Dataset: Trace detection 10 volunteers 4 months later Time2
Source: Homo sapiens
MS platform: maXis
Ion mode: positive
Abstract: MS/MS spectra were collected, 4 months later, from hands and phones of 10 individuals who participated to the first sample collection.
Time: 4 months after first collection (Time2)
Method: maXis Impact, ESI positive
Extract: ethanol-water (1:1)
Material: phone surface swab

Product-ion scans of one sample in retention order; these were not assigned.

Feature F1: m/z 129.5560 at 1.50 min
| m/z | rel. int. |
|---|---|
| 100.0341 | 455 |
| 109.0399 | 201 |
| 110.9769 | 177 |
| 111.9855 | 201 |
| 113.0609 | 431 |
| 116.9292 | 226 |
| 118.0481 | 467 |
| 118.9696 | 173 |
| 127.0496 | 999 |

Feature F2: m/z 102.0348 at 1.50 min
| m/z | rel. int. |
|---|---|
| 79.0173 | 470 |
| 82.0190 | 98 |
| 84.9625 | 150 |
| 87.9460 | 92 |
| 87.9852 | 96 |
| 88.0229 | 999 |
| 89.0206 | 97 |
| 97.0293 | 465 |
| 97.0485 | 91 |
| 100.0376 | 77 |

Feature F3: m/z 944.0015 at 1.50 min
| m/z | rel. int. |
|---|---|
| 125.0964 | 303 |
| 213.1019 | 257 |
| 434.8855 | 343 |
| 441.0204 | 293 |
| 464.8946 | 298 |
| 485.1280 | 313 |
| 741.5004 | 318 |
| 832.2137 | 399 |
| 879.0017 | 247 |
| 943.9899 | 999 |

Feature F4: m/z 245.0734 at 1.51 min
| m/z | rel. int. |
|---|---|
| 116.0721 | 514 |
| 146.0403 | 435 |
| 172.0327 | 421 |
| 181.0546 | 414 |
| 193.0013 | 485 |
| 197.0144 | 407 |
| 199.0657 | 999 |
| 201.0801 | 542 |
| 203.0746 | 471 |
| 245.0727 | 671 |

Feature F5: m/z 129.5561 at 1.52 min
| m/z | rel. int. |
|---|---|
| 91.0317 | 517 |
| 95.0824 | 432 |
| 100.0346 | 999 |
| 101.0615 | 248 |
| 109.0389 | 985 |
| 110.9812 | 425 |
| 118.0100 | 531 |
| 118.0448 | 397 |
| 119.9725 | 227 |
| 127.0552 | 453 |

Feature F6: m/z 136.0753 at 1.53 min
| m/z | rel. int. |
|---|---|
| 89.0618 | 195 |
| 95.0261 | 80 |
| 109.0648 | 75 |
| 117.9646 | 116 |
| 136.0746 | 999 |

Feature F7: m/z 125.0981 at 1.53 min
| m/z | rel. int. |
|---|---|
| 81.0720 | 206 |
| 83.0479 | 189 |
| 84.9574 | 755 |
| 97.0996 | 210 |
| 102.9711 | 201 |
| 107.0836 | 609 |
| 110.9979 | 244 |
| 115.0453 | 270 |
| 125.0963 | 999 |

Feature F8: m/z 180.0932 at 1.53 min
| m/z | rel. int. |
|---|---|
| 103.0236 | 197 |
| 105.0332 | 217 |
| 107.0869 | 214 |
| 143.1081 | 191 |
| 150.0601 | 171 |
| 154.0899 | 171 |
| 162.0813 | 539 |
| 171.0848 | 376 |
| 172.0824 | 185 |
| 180.0937 | 999 |

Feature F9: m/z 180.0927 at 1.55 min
| m/z | rel. int. |
|---|---|
| 109.0399 | 207 |
| 111.9646 | 168 |
| 118.0489 | 171 |
| 144.0573 | 198 |
| 162.0803 | 235 |
| 162.1450 | 222 |
| 163.9722 | 171 |
| 171.0847 | 999 |
| 172.0883 | 259 |
| 180.0914 | 810 |

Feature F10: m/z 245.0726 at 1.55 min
| m/z | rel. int. |
|---|---|
| 95.0863 | 328 |
| 109.0981 | 304 |
| 129.0200 | 299 |
| 181.0542 | 602 |
| 182.0602 | 343 |
| 196.0270 | 284 |
| 199.0658 | 999 |
| 217.0736 | 480 |
| 226.0979 | 338 |
| 227.0633 | 382 |

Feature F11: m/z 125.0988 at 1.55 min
| m/z | rel. int. |
|---|---|
| 84.9579 | 576 |
| 95.0843 | 250 |
| 97.0643 | 641 |
| 97.0996 | 293 |
| 99.0053 | 554 |
| 102.9711 | 663 |
| 107.0824 | 999 |
| 108.0425 | 315 |
| 117.0391 | 597 |
| 117.9797 | 434 |

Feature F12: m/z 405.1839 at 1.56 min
| m/z | rel. int. |
|---|---|
| 181.0539 | 389 |
| 199.0650 | 760 |
| 210.0480 | 256 |
| 217.0757 | 556 |
| 227.0601 | 280 |
| 243.0520 | 389 |
| 245.0679 | 999 |
| 263.0801 | 484 |
| 324.1439 | 269 |
| 359.1765 | 488 |

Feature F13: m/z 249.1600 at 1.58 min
| m/z | rel. int. |
|---|---|
| 111.0692 | 120 |
| 136.0746 | 999 |
| 137.0754 | 128 |
| 175.0451 | 150 |
| 187.0728 | 130 |
| 196.1299 | 148 |
| 217.0626 | 128 |
| 221.0715 | 148 |
| 228.1522 | 122 |
| 237.1646 | 155 |

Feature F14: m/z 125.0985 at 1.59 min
| m/z | rel. int. |
|---|---|
| 81.0414 | 149 |
| 82.0226 | 173 |
| 84.9582 | 342 |
| 95.0823 | 124 |
| 97.1052 | 204 |
| 115.0494 | 228 |
| 115.9649 | 204 |
| 116.0078 | 200 |
| 125.0979 | 999 |

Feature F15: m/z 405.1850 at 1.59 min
| m/z | rel. int. |
|---|---|
| 181.0540 | 345 |
| 199.0659 | 643 |
| 217.0778 | 466 |
| 218.0752 | 237 |
| 243.0443 | 237 |
| 245.0695 | 999 |
| 246.0703 | 509 |
| 263.0808 | 487 |
| 359.1726 | 259 |
| 405.1906 | 250 |

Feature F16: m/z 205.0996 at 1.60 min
| m/z | rel. int. |
|---|---|
| 125.0941 | 237 |
| 130.0641 | 245 |
| 135.0291 | 253 |
| 146.0601 | 824 |
| 161.1352 | 272 |
| 182.0573 | 268 |
| 188.0689 | 999 |
| 188.1057 | 237 |
| 195.0971 | 315 |
| 197.0032 | 233 |

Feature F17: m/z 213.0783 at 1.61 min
| m/z | rel. int. |
|---|---|
| 118.0444 | 567 |
| 125.0604 | 999 |
| 144.0007 | 810 |
| 151.0394 | 594 |
| 151.0758 | 567 |
| 153.0317 | 639 |
| 163.0338 | 549 |
| 163.0762 | 585 |
| 197.0395 | 675 |
| 203.0802 | 693 |

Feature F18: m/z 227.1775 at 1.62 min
| m/z | rel. int. |
|---|---|
| 114.0910 | 999 |
| 127.1120 | 234 |
| 143.9577 | 216 |
| 145.9320 | 216 |
| 161.9693 | 399 |
| 191.0636 | 267 |
| 205.0675 | 278 |
| 206.0683 | 230 |
| 207.0931 | 230 |
| 227.1762 | 362 |

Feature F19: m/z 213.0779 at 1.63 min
| m/z | rel. int. |
|---|---|
| 84.9594 | 402 |
| 125.9847 | 700 |
| 135.0416 | 513 |
| 167.0686 | 597 |
| 168.0387 | 451 |
| 177.0540 | 395 |
| 195.0606 | 402 |
| 195.0999 | 423 |
| 200.0484 | 534 |
| 213.0773 | 999 |

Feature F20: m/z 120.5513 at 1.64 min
| m/z | rel. int. |
|---|---|
| 84.9589 | 235 |
| 91.0297 | 330 |
| 97.9915 | 277 |
| 99.0467 | 340 |
| 100.0296 | 314 |
| 104.0051 | 319 |
| 109.0398 | 999 |
| 110.9391 | 162 |
| 115.0067 | 256 |
| 118.0460 | 356 |

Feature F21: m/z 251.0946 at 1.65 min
| m/z | rel. int. |
|---|---|
| 136.0751 | 843 |
| 137.0765 | 477 |
| 179.1447 | 458 |
| 180.0916 | 458 |
| 183.1046 | 999 |
| 215.0673 | 449 |
| 219.0255 | 458 |
| 220.0871 | 687 |
| 233.1117 | 458 |
| 251.0916 | 779 |

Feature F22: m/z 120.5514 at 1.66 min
| m/z | rel. int. |
|---|---|
| 90.9045 | 21 |
| 100.0396 | 208 |
| 100.9594 | 208 |
| 102.9690 | 191 |
| 108.0404 | 146 |
| 109.0466 | 170 |
| 111.0230 | 239 |
| 113.0601 | 215 |
| 118.0458 | 999 |

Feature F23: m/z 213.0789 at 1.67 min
| m/z | rel. int. |
|---|---|
| 94.0739 | 546 |
| 125.9862 | 656 |
| 136.0788 | 554 |
| 143.9967 | 757 |
| 167.0711 | 851 |
| 183.0443 | 562 |
| 186.0561 | 531 |
| 192.0707 | 999 |
| 196.0770 | 562 |
| 213.0787 | 718 |

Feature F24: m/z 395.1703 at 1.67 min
| m/z | rel. int. |
|---|---|
| 97.0309 | 460 |
| 183.0991 | 999 |
| 184.1062 | 410 |
| 199.0556 | 474 |
| 233.0893 | 431 |
| 237.0972 | 467 |
| 255.1088 | 431 |
| 297.0963 | 417 |
| 323.1591 | 439 |
| 377.3102 | 417 |

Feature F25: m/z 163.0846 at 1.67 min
| m/z | rel. int. |
|---|---|
| 115.0367 | 844 |
| 126.1024 | 678 |
| 130.0483 | 940 |
| 131.0374 | 725 |
| 140.0424 | 844 |
| 141.0546 | 844 |
| 144.1106 | 999 |
| 144.1417 | 714 |
| 151.0686 | 749 |
| 152.0486 | 690 |

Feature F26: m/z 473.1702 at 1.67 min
| m/z | rel. int. |
|---|---|
| 97.9683 | 712 |
| 181.0488 | 537 |
| 183.1035 | 731 |
| 217.0714 | 721 |
| 331.0736 | 814 |
| 332.0681 | 999 |
| 349.9451 | 583 |
| 398.9670 | 814 |
| 403.2318 | 611 |
| 418.1906 | 555 |

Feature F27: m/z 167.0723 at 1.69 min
| m/z | rel. int. |
|---|---|
| 84.9603 | 755 |
| 125.9868 | 644 |
| 139.0269 | 333 |
| 139.9765 | 389 |
| 144.0008 | 339 |
| 144.0629 | 333 |
| 149.0160 | 333 |
| 153.0934 | 383 |
| 154.0578 | 383 |
| 167.0702 | 999 |

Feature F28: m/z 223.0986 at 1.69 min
| m/z | rel. int. |
|---|---|
| 141.9598 | 488 |
| 167.0137 | 312 |
| 183.0973 | 999 |
| 195.0167 | 270 |
| 195.1251 | 317 |
| 204.0743 | 265 |
| 209.0080 | 279 |
| 211.0500 | 270 |
| 213.0265 | 355 |
| 223.0970 | 578 |

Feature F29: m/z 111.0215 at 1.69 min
| m/z | rel. int. |
|---|---|
| 87.0067 | 493 |
| 88.0226 | 351 |
| 92.0409 | 324 |
| 97.0097 | 432 |
| 97.0281 | 999 |
| 100.0118 | 351 |
| 100.0337 | 419 |

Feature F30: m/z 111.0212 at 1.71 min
| m/z | rel. int. |
|---|---|
| 77.9979 | 999 |
| 87.0022 | 732 |
| 89.8657 | 281 |
| 96.0083 | 943 |
| 97.0324 | 844 |
| 101.0234 | 506 |

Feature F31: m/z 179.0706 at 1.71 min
| m/z | rel. int. |
|---|---|
| 107.0868 | 308 |
| 123.0437 | 293 |
| 133.1050 | 358 |
| 137.0463 | 278 |
| 137.0626 | 278 |
| 143.1057 | 278 |
| 147.0763 | 318 |
| 155.1044 | 368 |
| 171.0849 | 333 |
| 179.0710 | 999 |

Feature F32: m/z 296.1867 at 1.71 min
| m/z | rel. int. |
|---|---|
| 107.0826 | 387 |
| 126.1001 | 306 |
| 139.0408 | 512 |
| 155.0350 | 312 |
| 179.0617 | 325 |
| 183.1014 | 999 |
| 203.0207 | 356 |
| 227.0863 | 325 |
| 244.2693 | 406 |
| 257.2566 | 350 |

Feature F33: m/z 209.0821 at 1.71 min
| m/z | rel. int. |
|---|---|
| 123.0437 | 314 |
| 125.9839 | 263 |
| 160.0508 | 338 |
| 169.0488 | 338 |
| 178.0570 | 286 |
| 187.0618 | 267 |
| 189.2102 | 413 |
| 196.1327 | 328 |
| 202.0464 | 361 |
| 209.0829 | 999 |

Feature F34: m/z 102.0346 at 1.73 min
| m/z | rel. int. |
|---|---|
| 79.0181 | 586 |
| 80.0217 | 92 |
| 82.0244 | 76 |
| 84.9604 | 57 |
| 88.0244 | 999 |
| 89.0262 | 74 |
| 91.1228 | 82 |
| 91.9740 | 66 |
| 97.0287 | 249 |
| 100.0318 | 230 |

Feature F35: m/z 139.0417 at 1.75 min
| m/z | rel. int. |
|---|---|
| 88.9924 | 90 |
| 93.0172 | 95 |
| 93.0378 | 87 |
| 106.0411 | 80 |
| 111.0445 | 246 |
| 117.0390 | 102 |
| 121.0670 | 82 |
| 124.0535 | 88 |
| 125.0208 | 89 |
| 139.0396 | 999 |

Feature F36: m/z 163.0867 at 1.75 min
| m/z | rel. int. |
|---|---|
| 118.9826 | 454 |
| 119.9724 | 386 |
| 121.9709 | 386 |
| 130.0573 | 454 |
| 131.0351 | 522 |
| 140.0047 | 424 |
| 142.0562 | 515 |
| 150.0576 | 500 |
| 156.1322 | 469 |
| 163.0871 | 999 |

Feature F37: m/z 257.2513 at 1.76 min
| m/z | rel. int. |
|---|---|
| 140.0494 | 859 |
| 169.0931 | 812 |
| 173.1596 | 905 |
| 175.1135 | 905 |
| 183.1466 | 921 |
| 201.9814 | 936 |
| 205.9892 | 827 |
| 221.0804 | 796 |
| 223.1656 | 999 |
| 238.0696 | 983 |

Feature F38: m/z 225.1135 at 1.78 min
| m/z | rel. int. |
|---|---|
| 74.9419 | 163 |
| 99.9671 | 144 |
| 116.9705 | 168 |
| 145.9657 | 156 |
| 160.9888 | 247 |
| 163.0482 | 161 |
| 183.1044 | 159 |
| 184.9852 | 228 |
| 207.0931 | 159 |
| 225.1102 | 999 |

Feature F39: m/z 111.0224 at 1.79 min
| m/z | rel. int. |
|---|---|
| 79.0160 | 999 |
| 91.0088 | 539 |
| 97.0269 | 617 |
| 97.9899 | 460 |
| 98.9596 | 470 |
| 99.0289 | 196 |
| 99.1379 | 186 |
| 100.0177 | 539 |
| 106.0144 | 725 |
| 109.0210 | 666 |

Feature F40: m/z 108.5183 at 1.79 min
| m/z | rel. int. |
|---|---|
| 87.0078 | 786 |
| 90.0506 | 426 |
| 97.0338 | 999 |
| 100.0117 | 884 |

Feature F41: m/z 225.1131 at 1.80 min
| m/z | rel. int. |
|---|---|
| 110.0625 | 282 |
| 113.0346 | 237 |
| 115.9628 | 233 |
| 123.0525 | 242 |
| 143.9576 | 463 |
| 154.9903 | 250 |
| 184.1174 | 250 |
| 184.9915 | 348 |
| 209.0826 | 246 |
| 225.1104 | 999 |

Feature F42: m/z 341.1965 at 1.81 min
| m/z | rel. int. |
|---|---|
| 163.0763 | 264 |
| 181.0831 | 540 |
| 182.0976 | 260 |
| 183.0991 | 999 |
| 187.0237 | 225 |
| 191.0487 | 260 |
| 234.0455 | 268 |
| 260.0434 | 260 |
| 263.0851 | 264 |
| 320.0752 | 255 |

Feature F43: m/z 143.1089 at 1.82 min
| m/z | rel. int. |
|---|---|
| 83.0804 | 138 |
| 97.9689 | 183 |
| 106.0759 | 170 |
| 107.0852 | 164 |
| 108.0879 | 185 |
| 115.1028 | 172 |
| 125.0962 | 398 |
| 125.9849 | 517 |
| 126.0961 | 162 |
| 143.1077 | 999 |

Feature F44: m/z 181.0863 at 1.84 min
| m/z | rel. int. |
|---|---|
| 97.9706 | 40 |
| 98.9933 | 37 |
| 109.0605 | 33 |
| 121.0648 | 32 |
| 139.0760 | 41 |
| 153.0317 | 33 |
| 159.0652 | 41 |
| 159.9691 | 50 |
| 165.0941 | 40 |
| 181.0850 | 999 |

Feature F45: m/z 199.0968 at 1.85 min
| m/z | rel. int. |
|---|---|
| 84.9612 | 360 |
| 96.0473 | 383 |
| 101.0653 | 395 |
| 137.0252 | 372 |
| 159.0401 | 401 |
| 163.1194 | 407 |
| 170.9927 | 349 |
| 178.0755 | 354 |
| 179.0808 | 389 |
| 199.0936 | 999 |

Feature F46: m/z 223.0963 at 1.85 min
| m/z | rel. int. |
|---|---|
| 81.0719 | 338 |
| 100.0336 | 322 |
| 178.0744 | 354 |
| 181.0826 | 529 |
| 183.1041 | 354 |
| 191.0514 | 328 |
| 210.0535 | 360 |
| 212.0745 | 333 |
| 220.0340 | 418 |
| 223.0939 | 999 |

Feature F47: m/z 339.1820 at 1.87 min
| m/z | rel. int. |
|---|---|
| 137.0579 | 94 |
| 139.0525 | 87 |
| 171.8499 | 91 |
| 181.0859 | 999 |
| 182.0812 | 149 |
| 183.0993 | 492 |
| 253.0150 | 120 |
| 268.0732 | 121 |
| 323.1589 | 143 |
| 337.1096 | 121 |

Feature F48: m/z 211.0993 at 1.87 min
| m/z | rel. int. |
|---|---|
| 87.1007 | 576 |
| 125.9892 | 999 |
| 141.0379 | 549 |
| 175.0766 | 531 |
| 179.0276 | 549 |
| 182.0358 | 657 |
| 186.9828 | 513 |
| 192.0651 | 576 |
| 193.0648 | 549 |
| 211.0967 | 972 |

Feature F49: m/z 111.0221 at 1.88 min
| m/z | rel. int. |
|---|---|
| 79.0136 | 640 |
| 87.0033 | 553 |
| 96.0102 | 466 |
| 97.0114 | 456 |
| 97.0272 | 999 |
| 99.9361 | 87 |
| 100.0077 | 630 |

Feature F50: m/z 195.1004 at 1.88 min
| m/z | rel. int. |
|---|---|
| 130.0142 | 333 |
| 151.0381 | 397 |
| 154.9284 | 352 |
| 173.0024 | 326 |
| 177.0148 | 365 |
| 178.9157 | 359 |
| 179.1154 | 352 |
| 182.0654 | 416 |
| 186.0478 | 455 |
| 195.1029 | 999 |

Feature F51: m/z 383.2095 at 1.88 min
| m/z | rel. int. |
|---|---|
| 98.9735 | 421 |
| 180.8563 | 402 |
| 181.0866 | 986 |
| 183.1006 | 603 |
| 209.0758 | 528 |
| 209.1028 | 402 |
| 225.1124 | 999 |
| 227.1215 | 635 |
| 244.1231 | 408 |
| 313.1986 | 402 |

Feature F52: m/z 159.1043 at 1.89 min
| m/z | rel. int. |
|---|---|
| 97.0661 | 587 |
| 99.0788 | 349 |
| 113.0918 | 306 |
| 118.0272 | 393 |
| 123.0802 | 310 |
| 136.0347 | 315 |
| 141.0902 | 999 |
| 141.9613 | 335 |
| 142.0963 | 310 |
| 159.1049 | 475 |

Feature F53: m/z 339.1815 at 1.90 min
| m/z | rel. int. |
|---|---|
| 163.0330 | 127 |
| 166.0761 | 127 |
| 180.0650 | 110 |
| 181.0837 | 999 |
| 183.1010 | 370 |
| 251.9683 | 148 |
| 293.1405 | 159 |
| 315.0923 | 138 |
| 334.2502 | 114 |
| 337.1026 | 112 |

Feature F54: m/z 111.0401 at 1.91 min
| m/z | rel. int. |
|---|---|
| 79.0207 | 336 |
| 83.0496 | 276 |
| 87.0023 | 999 |
| 88.0020 | 281 |
| 88.0225 | 346 |
| 91.0240 | 331 |
| 99.0166 | 286 |
| 100.0255 | 326 |
| 107.0085 | 326 |
| 108.0155 | 311 |

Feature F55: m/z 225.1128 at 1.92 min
| m/z | rel. int. |
|---|---|
| 98.9696 | 295 |
| 110.9769 | 309 |
| 117.9818 | 281 |
| 121.0671 | 285 |
| 183.1045 | 299 |
| 185.0139 | 364 |
| 185.0395 | 378 |
| 198.1391 | 331 |
| 203.0543 | 336 |
| 225.1122 | 999 |

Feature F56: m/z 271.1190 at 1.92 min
| m/z | rel. int. |
|---|---|
| 93.0729 | 281 |
| 127.0406 | 277 |
| 145.9538 | 291 |
| 203.0208 | 286 |
| 211.2033 | 522 |
| 218.9226 | 263 |
| 219.0669 | 259 |
| 235.0577 | 263 |
| 244.1201 | 281 |
| 271.1155 | 999 |

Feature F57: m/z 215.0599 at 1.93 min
| m/z | rel. int. |
|---|---|
| 95.0591 | 268 |
| 146.9919 | 254 |
| 151.0833 | 263 |
| 155.1069 | 254 |
| 167.0626 | 281 |
| 169.9353 | 263 |
| 173.0471 | 263 |
| 204.0943 | 295 |
| 205.0198 | 268 |
| 215.0583 | 999 |

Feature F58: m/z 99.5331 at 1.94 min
| m/z | rel. int. |
|---|---|
| 79.0203 | 670 |
| 88.0058 | 931 |
| 88.0218 | 958 |
| 89.0244 | 944 |
| 91.0070 | 780 |
| 92.9424 | 424 |
| 97.0091 | 999 |
| 97.0290 | 848 |

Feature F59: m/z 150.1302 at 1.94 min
| m/z | rel. int. |
|---|---|
| 88.0376 | 54 |
| 93.0710 | 55 |
| 97.9920 | 59 |
| 105.0352 | 52 |
| 110.0115 | 105 |
| 113.9677 | 74 |
| 118.0186 | 64 |
| 121.0317 | 57 |
| 139.0457 | 53 |
| 150.1289 | 999 |

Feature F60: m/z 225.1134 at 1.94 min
| m/z | rel. int. |
|---|---|
| 127.0710 | 148 |
| 129.1059 | 156 |
| 143.1114 | 156 |
| 149.0951 | 148 |
| 149.1303 | 156 |
| 151.0344 | 175 |
| 194.0730 | 160 |
| 203.0611 | 294 |
| 216.0582 | 151 |
| 225.1096 | 999 |

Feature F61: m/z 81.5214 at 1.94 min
| m/z | rel. int. |
|---|---|
| 79.0179 | 999 |

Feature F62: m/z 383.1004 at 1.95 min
| m/z | rel. int. |
|---|---|
| 183.1013 | 104 |
| 222.0938 | 117 |
| 225.1117 | 175 |
| 239.1027 | 107 |
| 275.1053 | 109 |
| 321.1411 | 121 |
| 330.0974 | 106 |
| 337.0581 | 106 |
| 360.0317 | 106 |
| 383.0954 | 999 |

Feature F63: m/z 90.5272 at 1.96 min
| m/z | rel. int. |
|---|---|
| 79.0163 | 490 |
| 88.0250 | 999 |
| 88.2748 | 221 |
| 88.3664 | 335 |

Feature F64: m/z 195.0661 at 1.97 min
| m/z | rel. int. |
|---|---|
| 127.0405 | 125 |
| 133.1027 | 86 |
| 135.0430 | 106 |
| 151.1150 | 104 |
| 153.0503 | 120 |
| 158.1054 | 130 |
| 177.0863 | 79 |
| 182.0493 | 106 |
| 182.1567 | 55 |
| 195.0621 | 999 |

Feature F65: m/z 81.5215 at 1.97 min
| m/z | rel. int. |
|---|---|
| 79.0169 | 999 |
| 79.0331 | 316 |
| 79.5150 | 658 |
| 79.5860 | 278 |

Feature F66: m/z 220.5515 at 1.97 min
| m/z | rel. int. |
|---|---|
| 95.0804 | 353 |
| 107.0868 | 353 |
| 160.0407 | 370 |
| 178.0968 | 381 |
| 186.0370 | 447 |
| 192.0707 | 359 |
| 200.0437 | 359 |
| 203.0377 | 375 |
| 209.0411 | 640 |
| 218.0455 | 999 |

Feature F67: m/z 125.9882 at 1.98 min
| m/z | rel. int. |
|---|---|
| 81.0704 | 469 |
| 84.9604 | 999 |
| 95.0202 | 475 |
| 102.9811 | 262 |
| 107.0023 | 427 |
| 114.0271 | 386 |
| 123.0061 | 310 |
| 123.0437 | 344 |

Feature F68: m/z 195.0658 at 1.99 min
| m/z | rel. int. |
|---|---|
| 95.0900 | 88 |
| 136.0776 | 172 |
| 138.0546 | 86 |
| 139.0361 | 98 |
| 149.0839 | 94 |
| 173.0364 | 89 |
| 173.1045 | 107 |
| 174.0169 | 95 |
| 193.0925 | 85 |
| 195.0638 | 999 |

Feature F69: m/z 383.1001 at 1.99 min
| m/z | rel. int. |
|---|---|
| 191.0734 | 500 |
| 213.1134 | 525 |
| 225.1089 | 913 |
| 239.1239 | 534 |
| 250.1243 | 999 |
| 277.1122 | 500 |
| 291.9796 | 525 |
| 295.0858 | 517 |
| 304.0588 | 542 |
| 313.2155 | 663 |

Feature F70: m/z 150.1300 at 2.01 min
| m/z | rel. int. |
|---|---|
| 107.0889 | 36 |
| 109.0814 | 36 |
| 113.9783 | 35 |
| 124.9563 | 36 |
| 126.9733 | 48 |
| 128.0199 | 104 |
| 131.9663 | 35 |
| 132.0047 | 95 |
| 138.0477 | 38 |
| 150.1288 | 999 |

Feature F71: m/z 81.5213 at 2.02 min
| m/z | rel. int. |
|---|---|
| 76.5198 | 444 |
| 79.0178 | 999 |
| 79.0986 | 533 |

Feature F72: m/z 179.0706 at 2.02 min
| m/z | rel. int. |
|---|---|
| 91.0564 | 999 |
| 100.8654 | 690 |
| 121.0649 | 999 |
| 146.9798 | 852 |
| 150.0064 | 793 |
| 156.0576 | 793 |
| 158.0555 | 999 |
| 167.0625 | 837 |
| 168.0363 | 764 |
| 177.0414 | 822 |

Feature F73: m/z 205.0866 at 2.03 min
| m/z | rel. int. |
|---|---|
| 137.0603 | 88 |
| 146.0331 | 88 |
| 147.0420 | 201 |
| 167.1114 | 103 |
| 187.0646 | 90 |
| 187.1394 | 106 |
| 191.1369 | 96 |
| 194.0895 | 88 |
| 195.0417 | 96 |
| 205.0852 | 999 |

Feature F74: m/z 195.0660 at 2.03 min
| m/z | rel. int. |
|---|---|
| 84.9613 | 279 |
| 115.9971 | 269 |
| 121.0627 | 279 |
| 138.0664 | 327 |
| 149.0816 | 336 |
| 151.0417 | 456 |
| 163.1068 | 293 |
| 167.0497 | 312 |
| 170.0520 | 303 |
| 195.0633 | 999 |

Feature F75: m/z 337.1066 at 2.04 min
| m/z | rel. int. |
|---|---|
| 179.0596 | 273 |
| 181.0815 | 835 |
| 181.1054 | 308 |
| 183.1025 | 323 |
| 223.0289 | 298 |
| 235.0729 | 278 |
| 256.0697 | 333 |
| 259.0721 | 273 |
| 303.0327 | 333 |
| 337.1041 | 999 |

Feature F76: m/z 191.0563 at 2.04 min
| m/z | rel. int. |
|---|---|
| 84.9602 | 999 |
| 127.0810 | 601 |
| 129.0539 | 601 |
| 159.0675 | 639 |
| 162.0582 | 620 |
| 168.0339 | 610 |
| 171.0423 | 629 |
| 173.0836 | 657 |
| 178.1181 | 629 |
| 180.0383 | 639 |

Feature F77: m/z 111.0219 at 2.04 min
| m/z | rel. int. |
|---|---|
| 81.9416 | 380 |
| 83.0478 | 372 |
| 87.9983 | 488 |
| 88.0235 | 999 |
| 97.0133 | 488 |
| 97.0270 | 472 |
| 99.0112 | 387 |
| 101.0094 | 457 |
| 102.0361 | 434 |
| 106.0370 | 558 |

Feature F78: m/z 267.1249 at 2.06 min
| m/z | rel. int. |
|---|---|
| 81.0648 | 363 |
| 108.0425 | 420 |
| 137.0207 | 395 |
| 152.0584 | 452 |
| 187.0401 | 490 |
| 196.0714 | 388 |
| 207.1047 | 490 |
| 215.0558 | 426 |
| 223.1269 | 395 |
| 267.1213 | 999 |

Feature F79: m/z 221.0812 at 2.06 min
| m/z | rel. int. |
|---|---|
| 131.0465 | 141 |
| 141.0617 | 130 |
| 171.1333 | 120 |
| 181.0443 | 132 |
| 184.1445 | 118 |
| 194.0978 | 136 |
| 199.0618 | 164 |
| 201.0942 | 143 |
| 206.0777 | 162 |
| 221.0799 | 999 |

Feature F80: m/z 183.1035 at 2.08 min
| m/z | rel. int. |
|---|---|
| 97.9656 | 97 |
| 99.0845 | 96 |
| 123.0839 | 100 |
| 125.0612 | 302 |
| 133.0291 | 191 |
| 137.0980 | 94 |
| 155.1065 | 223 |
| 165.0550 | 375 |
| 165.0926 | 337 |
| 183.1025 | 999 |

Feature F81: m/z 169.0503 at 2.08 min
| m/z | rel. int. |
|---|---|
| 110.0710 | 369 |
| 121.0299 | 220 |
| 123.0879 | 202 |
| 136.0510 | 195 |
| 137.0394 | 269 |
| 141.0556 | 251 |
| 146.0524 | 205 |
| 151.1004 | 191 |
| 159.0732 | 227 |
| 169.0478 | 999 |

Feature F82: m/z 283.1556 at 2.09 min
| m/z | rel. int. |
|---|---|
| 123.0481 | 216 |
| 137.0557 | 191 |
| 179.0490 | 202 |
| 216.1049 | 205 |
| 223.0910 | 606 |
| 224.0989 | 194 |
| 225.1042 | 191 |
| 239.0231 | 191 |
| 257.0420 | 208 |
| 283.1537 | 999 |

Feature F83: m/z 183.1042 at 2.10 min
| m/z | rel. int. |
|---|---|
| 109.1011 | 66 |
| 114.0612 | 66 |
| 119.0845 | 138 |
| 125.0599 | 194 |
| 137.0964 | 85 |
| 141.0898 | 79 |
| 141.9624 | 69 |
| 161.9736 | 63 |
| 165.0913 | 294 |
| 183.1021 | 999 |

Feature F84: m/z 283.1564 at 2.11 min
| m/z | rel. int. |
|---|---|
| 111.1175 | 262 |
| 128.0678 | 239 |
| 196.0687 | 259 |
| 197.0788 | 262 |
| 199.0562 | 235 |
| 221.0835 | 231 |
| 223.0989 | 401 |
| 241.0855 | 235 |
| 257.0726 | 351 |
| 283.1531 | 999 |

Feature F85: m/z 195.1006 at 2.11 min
| m/z | rel. int. |
|---|---|
| 133.1074 | 157 |
| 137.0604 | 150 |
| 139.0269 | 147 |
| 149.0938 | 150 |
| 157.0164 | 152 |
| 166.0609 | 160 |
| 174.0513 | 157 |
| 175.0399 | 167 |
| 184.0339 | 179 |
| 195.0987 | 999 |

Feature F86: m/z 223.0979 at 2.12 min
| m/z | rel. int. |
|---|---|
| 99.0806 | 11 |
| 110.9728 | 11 |
| 178.0280 | 13 |
| 185.0802 | 11 |
| 189.1255 | 19 |
| 204.9538 | 11 |
| 205.0876 | 17 |
| 206.0922 | 11 |
| 207.0991 | 12 |
| 223.0957 | 999 |

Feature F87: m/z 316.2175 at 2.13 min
| m/z | rel. int. |
|---|---|
| 115.0413 | 187 |
| 149.0622 | 321 |
| 184.0582 | 213 |
| 213.0338 | 275 |
| 216.1226 | 378 |
| 219.0199 | 173 |
| 233.0695 | 167 |
| 251.0785 | 230 |
| 256.2610 | 167 |
| 316.2142 | 999 |

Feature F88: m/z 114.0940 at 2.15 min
| m/z | rel. int. |
|---|---|
| 86.0618 | 92 |
| 90.9557 | 96 |
| 95.0144 | 94 |
| 96.0811 | 142 |
| 97.0640 | 100 |
| 104.8985 | 12 |
| 114.0920 | 999 |

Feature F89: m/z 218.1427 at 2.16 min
| m/z | rel. int. |
|---|---|
| 125.0944 | 144 |
| 128.0722 | 153 |
| 137.0938 | 202 |
| 141.0892 | 258 |
| 144.0831 | 324 |
| 155.1081 | 206 |
| 183.1028 | 999 |
| 184.1071 | 144 |
| 199.1299 | 151 |
| 201.1124 | 171 |

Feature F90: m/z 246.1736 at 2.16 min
| m/z | rel. int. |
|---|---|
| 86.0987 | 643 |
| 131.0921 | 643 |
| 132.0288 | 999 |
| 196.0296 | 623 |
| 216.0434 | 613 |
| 218.0900 | 653 |
| 226.0498 | 682 |
| 227.0833 | 672 |
| 229.1080 | 653 |
| 237.1002 | 593 |

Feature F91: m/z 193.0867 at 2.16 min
| m/z | rel. int. |
|---|---|
| 99.0468 | 363 |
| 107.0250 | 559 |
| 113.0770 | 489 |
| 130.9713 | 447 |
| 150.0892 | 419 |
| 160.0684 | 342 |
| 161.0443 | 559 |
| 172.9763 | 377 |
| 176.0418 | 545 |
| 193.0843 | 999 |

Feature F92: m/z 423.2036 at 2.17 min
| m/z | rel. int. |
|---|---|
| 123.0435 | 42 |
| 139.0409 | 137 |
| 147.0441 | 45 |
| 165.0528 | 51 |
| 169.0475 | 30 |
| 223.0949 | 999 |
| 224.0976 | 87 |
| 225.1095 | 125 |
| 291.0859 | 196 |
| 292.0904 | 31 |

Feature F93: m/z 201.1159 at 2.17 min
| m/z | rel. int. |
|---|---|
| 95.0512 | 221 |
| 99.0430 | 642 |
| 113.1023 | 197 |
| 137.0966 | 295 |
| 141.0622 | 224 |
| 155.1039 | 403 |
| 158.0403 | 197 |
| 165.0912 | 593 |
| 178.0701 | 224 |
| 183.1021 | 999 |

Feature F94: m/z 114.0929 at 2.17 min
| m/z | rel. int. |
|---|---|
| 96.0784 | 122 |
| 97.0622 | 122 |
| 112.0086 | 109 |
| 112.0781 | 45 |
| 114.0913 | 999 |

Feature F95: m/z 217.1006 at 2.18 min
| m/z | rel. int. |
|---|---|
| 95.0842 | 180 |
| 99.0439 | 180 |
| 144.0815 | 999 |
| 157.8402 | 209 |
| 165.0868 | 323 |
| 183.1067 | 784 |
| 185.1530 | 200 |
| 199.1349 | 232 |
| 201.1128 | 177 |
| 217.1012 | 670 |

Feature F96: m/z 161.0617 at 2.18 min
| m/z | rel. int. |
|---|---|
| 113.0367 | 458 |
| 121.0188 | 486 |
| 129.0371 | 874 |
| 138.0424 | 999 |
| 139.0313 | 520 |
| 140.0446 | 430 |
| 140.0611 | 604 |
| 141.9659 | 458 |
| 144.0961 | 451 |
| 148.0359 | 534 |

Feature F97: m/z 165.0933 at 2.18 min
| m/z | rel. int. |
|---|---|
| 84.9602 | 567 |
| 119.0303 | 576 |
| 123.0811 | 999 |
| 125.9871 | 909 |
| 137.0964 | 711 |
| 143.9982 | 621 |
| 149.1217 | 585 |
| 154.0205 | 666 |
| 157.0461 | 576 |
| 163.0329 | 585 |

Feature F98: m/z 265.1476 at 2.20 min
| m/z | rel. int. |
|---|---|
| 122.1072 | 544 |
| 130.0778 | 500 |
| 132.0943 | 500 |
| 175.0761 | 470 |
| 181.0571 | 500 |
| 201.1261 | 827 |
| 209.0338 | 477 |
| 219.0845 | 477 |
| 244.0672 | 500 |
| 247.1348 | 999 |

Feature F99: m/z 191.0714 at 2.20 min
| m/z | rel. int. |
|---|---|
| 87.0394 | 219 |
| 117.0390 | 226 |
| 123.0393 | 271 |
| 125.9973 | 202 |
| 150.0454 | 216 |
| 159.0478 | 202 |
| 159.0678 | 230 |
| 160.0735 | 254 |
| 168.0724 | 237 |
| 191.0695 | 999 |

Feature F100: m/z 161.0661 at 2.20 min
| m/z | rel. int. |
|---|---|
| 113.0368 | 168 |
| 125.9849 | 173 |
| 126.0410 | 186 |
| 129.0425 | 173 |
| 133.9789 | 161 |
| 137.0370 | 191 |
| 139.0528 | 166 |
| 147.0511 | 194 |
| 148.0599 | 163 |
| 161.0652 | 999 |

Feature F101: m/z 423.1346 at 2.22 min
| m/z | rel. int. |
|---|---|
| 123.0452 | 496 |
| 139.0393 | 541 |
| 147.0442 | 279 |
| 165.0563 | 231 |
| 207.0664 | 217 |
| 221.1012 | 188 |
| 225.1061 | 178 |
| 291.0878 | 999 |
| 292.0959 | 351 |
| 335.1023 | 178 |

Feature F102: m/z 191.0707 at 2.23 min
| m/z | rel. int. |
|---|---|
| 119.0760 | 279 |
| 125.9906 | 326 |
| 139.0151 | 273 |
| 139.9906 | 337 |
| 143.0566 | 363 |
| 155.0424 | 331 |
| 170.0593 | 373 |
| 182.0574 | 342 |
| 183.0954 | 342 |
| 191.0711 | 999 |

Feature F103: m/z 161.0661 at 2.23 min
| m/z | rel. int. |
|---|---|
| 98.9653 | 847 |
| 101.0054 | 833 |
| 104.0360 | 999 |
| 116.9723 | 749 |
| 141.0309 | 833 |
| 142.0941 | 791 |
| 142.1345 | 888 |
| 145.0871 | 777 |
| 146.0379 | 971 |
| 151.0612 | 777 |

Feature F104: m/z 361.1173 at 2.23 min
| m/z | rel. int. |
|---|---|
| 101.0014 | 171 |
| 167.0698 | 701 |
| 181.0490 | 999 |
| 274.1058 | 155 |
| 291.1065 | 169 |
| 299.0548 | 160 |
| 304.0105 | 150 |
| 317.1128 | 155 |
| 324.2189 | 152 |
| 343.1021 | 237 |

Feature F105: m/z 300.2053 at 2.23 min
| m/z | rel. int. |
|---|---|
| 91.0582 | 523 |
| 165.0765 | 530 |
| 183.0039 | 530 |
| 210.0710 | 523 |
| 255.0778 | 999 |
| 258.2452 | 707 |
| 273.1100 | 853 |
| 281.1390 | 730 |
| 283.1815 | 553 |
| 290.0786 | 630 |

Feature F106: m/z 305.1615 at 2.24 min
| m/z | rel. int. |
|---|---|
| 99.0448 | 159 |
| 137.0601 | 672 |
| 138.0644 | 426 |
| 155.9706 | 152 |
| 186.0669 | 152 |
| 193.0900 | 154 |
| 241.0824 | 262 |
| 242.1030 | 166 |
| 289.1050 | 200 |
| 305.1583 | 999 |

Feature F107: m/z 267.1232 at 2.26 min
| m/z | rel. int. |
|---|---|
| 97.0662 | 347 |
| 103.0801 | 311 |
| 123.0834 | 306 |
| 124.0524 | 347 |
| 149.1010 | 306 |
| 158.9950 | 326 |
| 173.0129 | 306 |
| 230.0560 | 352 |
| 255.0864 | 372 |
| 267.1200 | 999 |

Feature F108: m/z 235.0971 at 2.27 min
| m/z | rel. int. |
|---|---|
| 105.0698 | 130 |
| 112.0866 | 140 |
| 181.0223 | 132 |
| 204.0542 | 132 |
| 205.0733 | 142 |
| 211.0596 | 254 |
| 212.0602 | 148 |
| 220.0577 | 142 |
| 222.0610 | 140 |
| 235.0957 | 999 |

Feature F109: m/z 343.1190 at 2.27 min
| m/z | rel. int. |
|---|---|
| 151.0808 | 160 |
| 163.0432 | 205 |
| 174.0249 | 160 |
| 181.0449 | 222 |
| 183.0658 | 287 |
| 193.0539 | 214 |
| 194.0801 | 187 |
| 231.0675 | 158 |
| 310.0729 | 176 |
| 343.1193 | 999 |

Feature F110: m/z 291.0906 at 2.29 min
| m/z | rel. int. |
|---|---|
| 123.0456 | 250 |
| 139.0406 | 999 |
| 140.0417 | 118 |
| 147.0442 | 103 |
| 165.0533 | 235 |
| 207.0678 | 120 |
| 246.1704 | 90 |
| 249.0704 | 92 |
| 273.0785 | 120 |
| 291.0866 | 537 |

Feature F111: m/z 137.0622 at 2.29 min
| m/z | rel. int. |
|---|---|
| 100.0376 | 56 |
| 107.0456 | 39 |
| 120.0474 | 105 |
| 122.0361 | 124 |
| 127.0360 | 40 |
| 128.9770 | 40 |
| 137.0611 | 999 |

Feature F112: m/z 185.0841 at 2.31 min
| m/z | rel. int. |
|---|---|
| 111.0440 | 70 |
| 125.0600 | 98 |
| 125.9862 | 64 |
| 140.0283 | 59 |
| 141.0948 | 62 |
| 145.9610 | 51 |
| 153.0565 | 481 |
| 154.0612 | 233 |
| 170.0566 | 78 |
| 185.0814 | 999 |

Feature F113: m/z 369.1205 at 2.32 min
| m/z | rel. int. |
|---|---|
| 97.0270 | 89 |
| 147.0650 | 101 |
| 183.0955 | 88 |
| 188.9557 | 91 |
| 209.1132 | 94 |
| 251.0941 | 95 |
| 343.1173 | 104 |
| 351.0219 | 98 |
| 367.1452 | 97 |
| 369.1179 | 999 |

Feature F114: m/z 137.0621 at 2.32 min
| m/z | rel. int. |
|---|---|
| 117.9581 | 74 |
| 120.0466 | 85 |
| 122.0351 | 91 |
| 137.0592 | 999 |

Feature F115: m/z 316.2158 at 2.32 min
| m/z | rel. int. |
|---|---|
| 102.0913 | 453 |
| 149.0623 | 200 |
| 185.0809 | 124 |
| 194.0590 | 97 |
| 197.0829 | 133 |
| 221.0864 | 171 |
| 255.1120 | 156 |
| 263.0898 | 171 |
| 281.0990 | 190 |
| 316.2137 | 999 |

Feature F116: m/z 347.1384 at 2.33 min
| m/z | rel. int. |
|---|---|
| 87.1156 | 39 |
| 110.0368 | 50 |
| 125.0603 | 78 |
| 153.0555 | 221 |
| 154.0597 | 89 |
| 170.0584 | 38 |
| 185.0816 | 999 |
| 186.0845 | 109 |
| 200.0965 | 38 |
| 211.0558 | 38 |

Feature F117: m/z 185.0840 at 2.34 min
| m/z | rel. int. |
|---|---|
| 125.0622 | 309 |
| 141.0026 | 545 |
| 143.0400 | 336 |
| 149.0427 | 340 |
| 152.0585 | 304 |
| 153.0561 | 999 |
| 154.0597 | 409 |
| 155.0301 | 309 |
| 167.1115 | 331 |
| 174.0696 | 345 |

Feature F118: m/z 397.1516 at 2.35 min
| m/z | rel. int. |
|---|---|
| 107.0292 | 93 |
| 139.1113 | 101 |
| 183.1001 | 136 |
| 187.0238 | 101 |
| 236.0871 | 143 |
| 239.1303 | 117 |
| 305.1359 | 111 |
| 329.1182 | 92 |
| 343.2022 | 95 |
| 397.1496 | 999 |
